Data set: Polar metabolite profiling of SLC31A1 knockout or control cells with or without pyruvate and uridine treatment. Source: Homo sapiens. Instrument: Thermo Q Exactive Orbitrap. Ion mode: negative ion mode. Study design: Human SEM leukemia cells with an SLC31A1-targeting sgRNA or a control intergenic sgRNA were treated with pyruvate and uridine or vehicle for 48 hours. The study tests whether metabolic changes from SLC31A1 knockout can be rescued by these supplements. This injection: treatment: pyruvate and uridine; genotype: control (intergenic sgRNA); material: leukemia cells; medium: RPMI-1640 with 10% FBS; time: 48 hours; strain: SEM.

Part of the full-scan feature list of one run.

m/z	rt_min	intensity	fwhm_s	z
329.073	8.46	2.7e5	12	-
199.991	8.46	2.1e5	28	-
343.033	8.46	1.6e5	9	-
368.089	8.46	1.5e5	7	-
355.034	8.46	1.5e5	9	-
469.102	8.46	1.3e5	4	-
293.069	8.46	1.3e5	18	-
138.986	8.46	1.2e5	19	-
222.999	8.46	1.2e5	11	-
319.079	8.46	1.1e5	9	-
227.202	8.46	1.1e5	4	-
382.985	8.46	1.1e5	4	-
489.088	8.46	9.5e4	12	-
451.091	8.46	8.6e4	10	-
369.046	8.46	8.5e4	6	-
353.091	8.46	8.4e4	4	-
395.046	8.46	7.9e4	16	-
277.944	8.46	7.2e4	7	-
294.054	8.46	7.0e4	4	-
145.009	8.48	1.1e6	10	-
118.051	8.48	7.5e5	15	-
193.035	8.48	3.0e5	16	-
123.061	8.48	2.3e5	15	-
373.045	8.48	1.8e5	9	-
74.025	8.48	1.6e5	25	-
269.014	8.48	1.4e5	16	-
211.001	8.48	1.3e5	11	-
607.939	8.48	1.0e5	17	-
279.037	8.48	8.4e4	3	-
380.091	8.48	8.1e4	25	-
381.032	8.48	6.9e4	4	-
339.117	8.50	8.3e4	12	-
251.077	8.50	7.8e4	6	-
291.072	8.51	7.8e5	27	-
331.088	8.51	3.6e5	10	-
201.982	8.51	2.4e5	27	-
148.033	8.51	1.7e5	27	-
345.067	8.51	1.7e5	7	-
378.067	8.51	9.9e4	9	-
393.068	8.51	9.5e4	4	-
115.040	8.51	8.5e4	10	-
281.470	8.51	8.4e4	7	-
457.083	8.51	7.5e4	6	-
292.087	8.51	7.0e4	7	-
353.019	8.51	6.9e4	6	-
165.046	8.53	9.4e5	15	-
121.029	8.53	3.9e5	42	-
164.986	8.53	3.6e5	10	-
144.969	8.53	3.2e5	9	-
366.057	8.53	2.1e5	17	-
273.073	8.53	2.1e5	9	-
221.030	8.53	1.9e5	13	-
307.067	8.53	1.1e5	7	-
248.049	8.53	1.0e5	10	-
513.089	8.53	1.0e5	15	-
431.065	8.53	9.7e4	4	-
469.083	8.53	8.9e4	6	-
451.023	8.53	8.3e4	9	-
387.057	8.53	7.7e4	7	-
454.056	8.53	7.2e4	4	-
357.068	8.55	3.7e5	13	1
145.009	8.56	9.5e5	12	-
154.062	8.56	6.5e5	12	-
213.982	8.56	4.1e5	37	-
135.056	8.56	2.5e5	30	-
142.015	8.56	2.4e5	24	-
145.051	8.56	1.7e5	9	-
437.080	8.56	1.2e5	22	-
104.007	8.56	1.2e5	9	-
166.998	8.56	1.1e5	9	-
367.089	8.56	1.1e5	4	-
394.979	8.56	1.1e5	12	-
161.036	8.56	1.0e5	7	-
301.057	8.56	9.0e4	10	-
371.047	8.56	8.8e4	5	-
519.101	8.56	8.7e4	12	-
382.081	8.56	8.2e4	7	-
356.056	8.56	7.8e4	7	-
397.100	8.56	7.4e4	7	-
242.176	8.56	6.9e4	7	-
163.073	8.58	8.5e5	13	-
112.988	8.58	6.3e5	21	-
145.009	8.58	6.3e5	6	-
439.149	8.58	4.6e5	10	1
333.046	8.58	3.5e5	18	-
351.093	8.58	2.4e5	16	1
383.986	8.58	1.8e5	11	1
207.051	8.58	1.6e5	22	-
154.003	8.58	1.3e5	7	-
379.051	8.58	1.1e5	19	-
289.056	8.58	1.1e5	13	-
134.989	8.58	8.6e4	7	-
465.069	8.58	8.5e4	7	-
271.057	8.58	8.0e4	4	-
290.990	8.58	7.3e4	7	-
294.083	8.58	7.3e4	4	-
399.024	8.58	7.3e4	7	-
236.049	8.58	7.1e4	7	-
370.007	8.58	6.9e4	7	-
439.091	8.60	3.2e5	12	1
419.064	8.60	3.1e5	12	1
383.064	8.60	2.9e5	21	-
408.059	8.60	2.3e5	18	-
381.085	8.60	2.2e5	11	-
422.144	8.60	1.3e5	9	1
389.053	8.60	8.7e4	6	-
242.080	8.61	3.1e5	12	1
292.073	8.61	2.7e5	8	-
338.045	8.61	1.8e5	9	-
664.119	8.61	1.8e5	12	1
111.020	8.61	1.5e5	13	-
116.983	8.61	1.3e5	10	-
401.057	8.61	1.2e5	11	-
463.110	8.61	1.2e5	28	-
156.001	8.61	1.1e5	6	-
163.061	8.61	1.1e5	6	-
129.056	8.61	1.0e5	7	-
380.065	8.61	9.8e4	7	-
402.118	8.61	9.5e4	7	-
344.046	8.61	8.4e4	15	-
438.094	8.61	8.2e4	12	-
418.069	8.61	7.6e4	13	-
229.959	8.61	7.5e4	6	-
294.069	8.63	1.0e5	9	-
88.040	8.63	1.6e6	13	-
171.006	8.63	7.6e5	10	-
364.057	8.63	4.3e5	18	-
88.988	8.63	3.4e5	36	-
256.096	8.63	2.6e5	9	-
92.047	8.63	1.7e5	7	-
460.078	8.63	1.5e5	15	-
185.987	8.63	1.2e5	9	-
86.025	8.63	1.1e5	9	-
448.122	8.63	9.6e4	7	-
363.057	8.65	4.2e5	13	-
363.038	8.65	3.1e5	9	-
192.023	8.66	8.3e5	19	-
461.075	8.66	5.6e5	15	1
318.096	8.66	4.7e5	10	-
218.031	8.66	4.6e5	52	-
343.043	8.66	4.4e5	18	-
246.034	8.66	3.2e5	15	-
95.980	8.66	2.7e5	25	-
223.046	8.66	2.6e5	22	-
369.003	8.66	2.3e5	13	-
263.002	8.66	2.0e5	9	-
199.025	8.66	1.5e5	7	-
407.063	8.66	1.2e5	9	-
361.041	8.66	1.0e5	3	-
392.035	8.66	9.9e4	4	-
381.049	8.66	9.7e4	9	-
395.064	8.66	9.2e4	4	-
475.065	8.66	8.9e4	4	-
521.115	8.66	8.9e4	7	-
278.999	8.66	8.4e4	7	-
371.084	8.66	8.2e4	7	-
246.062	8.66	7.4e4	4	-
236.998	8.66	7.0e4	6	-
353.993	8.68	7.6e5	13	1
331.049	8.68	1.2e5	10	-
319.048	8.68	1.2e6	4	1
347.043	8.68	1.1e6	6	-
348.063	8.68	1.1e6	6	-
106.996	8.68	5.9e5	37	-
189.004	8.68	4.8e5	6	-
449.074	8.68	3.5e5	9	-
226.018	8.68	3.3e5	9	-
318.052	8.68	2.9e5	6	-
346.047	8.68	2.4e5	3	-
429.049	8.68	1.9e5	9	-
374.081	8.68	1.7e5	4	-
262.065	8.68	1.6e5	21	-
479.085	8.68	1.4e5	10	-
379.069	8.68	1.3e5	4	-
389.034	8.68	1.1e5	6	-
232.984	8.68	1.1e5	6	-
279.036	8.68	1.0e5	4	-
428.054	8.68	9.5e4	4	-
293.176	8.68	9.4e4	4	-
469.082	8.68	8.7e4	6	-
426.936	8.68	8.2e4	6	-
557.143	8.70	1.2e5	10	-
152.989	8.71	8.8e5	37	-
86.000	8.71	7.5e5	4	-
303.466	8.71	2.0e5	4	-
408.005	8.71	1.4e5	3	-
448.079	8.73	7.4e4	10	-
608.161	8.73	5.3e5	10	1
229.976	8.73	5.0e5	12	-
441.089	8.73	3.7e5	9	-
350.049	8.73	3.6e5	6	-
263.041	8.73	3.1e5	16	-
234.992	8.73	2.9e5	6	-
382.064	8.73	1.6e5	9	-
409.008	8.73	1.5e5	4	-
432.128	8.75	5.6e5	12	1
375.003	8.75	5.6e5	21	-
271.004	8.75	1.3e5	10	-
354.065	8.76	2.2e5	12	-
391.052	8.76	2.2e5	4	-
155.000	8.78	6.8e5	6	-
322.022	8.78	4.7e5	9	-
128.007	8.78	3.7e5	6	-
393.014	8.78	3.2e5	15	-
454.157	8.78	3.2e5	4	-
351.013	8.78	2.7e5	22	-
351.022	8.80	1.3e5	19	-
182.010	8.81	7.1e5	109	-
295.067	8.81	6.5e5	4	-
365.036	8.81	5.3e5	10	-
421.062	8.81	4.3e5	4	-
456.087	8.81	3.6e5	9	-
549.058	8.81	3.5e5	19	-
291.036	8.81	2.8e5	4	-
467.105	8.83	6.0e5	4	-
264.072	8.83	5.6e5	4	-
361.048	8.83	4.7e5	24	-
440.105	8.83	4.6e5	4	-
302.035	8.83	3.6e5	4	-
489.068	8.83	3.4e5	12	-
365.055	8.83	2.9e5	4	-
351.093	8.85	1.5e5	21	-
131.035	8.86	9.5e5	34	-
157.014	8.86	7.6e5	27	-
347.060	8.86	6.3e5	12	-
471.070	8.86	6.2e5	7	-
272.089	8.86	5.1e5	61	-
524.094	8.88	2.3e5	12	-
243.015	8.88	7.3e4	12	-
88.012	8.88	6.5e5	10	-
339.960	8.88	5.5e5	13	-
226.997	8.88	2.9e5	4	-
544.069	8.90	1.3e5	13	1
693.123	8.90	1.3e5	9	1
376.006	8.90	7.3e4	24	-
211.002	8.91	1.5e6	24	-
175.315	8.91	1.1e6	13	-
389.013	8.91	4.3e5	24	-
226.019	8.91	4.0e5	4	-
72.993	8.91	3.9e5	22	-
619.099	8.91	3.8e5	4	-
350.049	8.91	3.4e5	4	-
345.083	8.91	2.9e5	4	-
360.046	8.93	1.6e6	30	-
313.078	8.93	2.5e5	4	-
83.014	8.95	1.3e6	40	-
175.044	8.95	1.1e6	6	-
73.029	8.95	7.6e5	25	-
253.057	8.95	3.1e5	4	-
678.140	8.95	2.1e5	9	-
467.112	8.97	1.1e5	12	-
154.999	8.98	1.0e6	9	-
374.042	8.98	1.0e6	40	-
423.078	8.98	5.8e5	17	-
127.051	8.98	4.6e5	7	-
361.077	8.98	2.0e5	4	-
663.106	9.00	8.0e4	15	-
838.141	9.00	9.2e5	10	-
253.002	9.00	6.6e5	6	-
392.092	9.00	3.9e5	27	-
371.084	9.00	2.8e5	10	-
521.115	9.00	2.6e5	4	-
349.078	9.00	2.3e5	4	-
334.076	9.03	5.4e5	67	-
95.014	9.03	4.7e5	12	-
441.089	9.03	4.5e5	16	-
291.085	9.03	3.7e5	4	-
363.093	9.03	2.3e5	6	-
535.074	9.03	2.0e5	22	-
379.089	9.05	6.8e5	22	-
261.073	9.05	5.8e5	10	1
662.104	9.05	3.8e5	11	-
369.056	9.05	3.8e5	18	-
283.264	9.05	2.9e5	171	-
379.069	9.05	2.9e5	13	1
301.057	9.05	2.7e5	13	-
310.022	9.05	2.2e5	7	-
540.053	9.05	2.2e5	13	-
431.094	9.05	2.1e5	3	-
337.078	9.05	2.1e5	14	-
495.081	9.05	1.9e5	4	-
381.105	9.05	1.9e5	7	-
372.031	9.05	1.4e5	4	-
155.000	9.08	1.0e6	7	-
233.031	9.08	1.7e5	4	-
279.072	9.08	1.6e5	10	-
308.981	9.08	1.4e5	4	-
522.015	9.10	8.1e4	9	-
573.032	9.10	1.3e6	13	1
182.009	9.10	1.3e6	15	-
257.981	9.10	1.2e6	3	1
229.977	9.10	8.4e5	11	-
347.043	9.10	5.7e5	9	-
161.046	9.10	5.4e5	12	-
113.036	9.10	3.9e5	7	-
138.002	9.10	3.8e5	34	-
231.062	9.10	2.7e5	4	-
411.104	9.10	2.7e5	28	-
570.999	9.10	2.6e5	7	-
265.020	9.10	2.4e5	6	-
377.073	9.10	2.3e5	30	-
125.007	9.10	2.2e5	7	-
260.993	9.10	1.7e5	4	-
350.975	9.10	1.6e5	4	-
274.056	9.10	1.6e5	10	-
255.062	9.10	1.5e5	9	-
353.009	9.10	1.4e5	9	-
396.999	9.12	7.5e5	13	1
380.092	9.12	1.7e5	9	-
309.019	9.13	1.0e6	13	-
393.048	9.13	9.9e5	23	-
152.989	9.13	8.1e5	28	-
219.051	9.13	5.4e5	13	-
98.967	9.13	5.0e5	59	-
291.036	9.13	4.8e5	12	1
139.023	9.13	4.7e5	58	-
507.079	9.13	4.7e5	18	-
259.046	9.13	4.1e5	18	-
165.020	9.13	3.6e5	520	-
170.009	9.13	3.3e5	27	-
112.012	9.13	3.1e5	13	-
291.071	9.13	2.5e5	10	-
395.084	9.13	2.0e5	34	-
273.073	9.13	1.7e5	4	-
407.064	9.13	1.7e5	4	-
309.082	9.13	1.5e5	27	-
236.998	9.13	1.5e5	4	-
488.073	9.13	1.5e5	4	-
589.027	9.13	1.4e5	4	-
281.052	9.13	1.4e5	4	-
551.067	9.13	1.3e5	6	-
294.056	9.13	1.2e5	4	-
378.074	9.13	1.1e5	13	-
365.055	9.15	1.0e5	16	-
345.058	9.15	6.6e5	18	-
287.041	9.15	5.9e5	9	1
295.067	9.15	5.1e5	30	-
327.048	9.15	4.2e5	11	1
165.067	9.15	3.6e5	9	-
125.024	9.15	3.1e5	16	-
381.068	9.15	2.9e5	12	-
322.050	9.15	2.9e5	16	-
149.046	9.15	2.8e5	16	-
193.007	9.15	2.6e5	12	-
136.041	9.15	2.3e5	7	-
389.035	9.15	2.0e5	7	-
468.100	9.15	1.9e5	16	-
321.082	9.15	1.8e5	40	-
411.079	9.15	1.8e5	7	-
350.049	9.15	1.7e5	7	-
458.039	9.15	1.5e5	10	-
499.094	9.15	1.4e5	18	-
355.052	9.15	1.4e5	4	-
365.073	9.15	1.3e5	6	-
408.060	9.17	1.7e5	16	-
461.074	9.18	1.2e6	36	1
292.067	9.18	5.4e5	17	-
169.014	9.18	5.4e5	28	-
188.056	9.18	4.6e5	10	-
76.970	9.18	4.5e5	13	-
221.030	9.18	4.5e5	6	-
201.021	9.18	3.9e5	25	-
139.004	9.18	3.5e5	22	-
133.014	9.18	3.2e5	22	-
88.040	9.18	2.7e5	13	-
460.078	9.18	2.4e5	39	-
395.064	9.18	2.3e5	23	-
429.048	9.18	1.5e5	4	-
325.997	9.18	1.4e5	4	-
424.082	9.18	1.2e5	21	-
335.043	9.20	6.9e5	3	-
334.047	9.20	1.8e5	15	-
307.049	9.20	1.6e5	6	-
293.052	9.20	5.2e5	27	-
197.007	9.20	4.1e5	21	-
181.992	9.20	4.0e5	47	-
405.068	9.20	3.2e5	24	-
254.991	9.20	3.1e5	12	-
128.007	9.20	3.0e5	19	-
495.079	9.20	2.0e5	4	-
256.236	9.20	2.0e5	6	-
315.012	9.20	1.2e5	3	-
463.110	9.20	1.2e5	9	1
417.067	9.20	1.2e5	7	-
490.077	9.20	1.1e5	4	-
469.083	9.20	1.0e5	4	-
213.982	9.23	4.4e5	46	-
175.005	9.23	3.6e5	7	-
88.012	9.23	3.1e5	6	-
248.049	9.23	2.5e5	18	-
223.046	9.23	2.3e5	6	-
682.133	9.23	1.1e5	10	-
593.119	9.23	9.5e4	30	-
408.115	9.23	9.0e4	4	-
362.109	9.23	7.9e4	24	-
493.120	9.23	7.8e4	4	-
337.042	9.25	5.0e5	18	-
425.094	9.25	3.8e5	18	-
178.992	9.25	3.3e5	78	-
523.073	9.25	2.0e5	12	-
